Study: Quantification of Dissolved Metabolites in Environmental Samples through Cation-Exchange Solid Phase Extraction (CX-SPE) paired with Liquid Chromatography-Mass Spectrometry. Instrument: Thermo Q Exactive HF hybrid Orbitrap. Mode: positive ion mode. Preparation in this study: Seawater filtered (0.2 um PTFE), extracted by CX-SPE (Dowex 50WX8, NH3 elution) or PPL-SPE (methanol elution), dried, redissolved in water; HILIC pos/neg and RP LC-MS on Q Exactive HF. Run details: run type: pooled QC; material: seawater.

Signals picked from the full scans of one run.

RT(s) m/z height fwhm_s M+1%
570 128.071 1.7e4 10 -
571 131.126 2.3e4 46 -
571 561.082 2.2e4 12 -
571 216.124 2.2e4 12 -
571 421.173 2.0e4 10 -
571 245.150 2.0e4 8 -
572 103.087 2.0e5 5 -
572 113.108 1.8e5 5 -
572 114.103 1.8e5 6 -
572 102.067 1.8e5 6 -
572 99.092 1.6e5 5 -
572 115.087 1.6e5 7 -
572 130.098 1.6e5 5 -
572 129.102 1.2e5 6 -
572 154.098 1.2e5 5 -
572 137.082 1.2e5 5 -
572 138.103 1.1e5 7 -
572 117.066 9.8e4 16 -
572 116.082 8.4e4 5 -
572 144.113 8.2e4 5 -
572 142.098 7.8e4 12 -
572 169.108 7.1e4 5 -
572 153.114 6.7e4 6 -
572 127.098 4.5e4 8 -
572 409.105 4.1e4 3 -
572 197.104 3.9e4 9 -
572 194.104 3.4e4 6 -
572 167.129 3.4e4 4 -
572 132.077 2.6e4 11 -
572 224.114 2.5e4 5 -
572 142.134 2.5e4 4 -
573 175.108 2.9e4 17 -
573 165.077 2.3e4 5 -
573 222.135 2.1e4 8 -
576 154.050 1.7e4 10 -
576 106.053 4.7e4 13 -
576 340.123 3.1e4 48 -
576 211.294 3.0e4 68 -
576 313.143 2.4e4 17 -
576 722.510 2.0e4 5 -
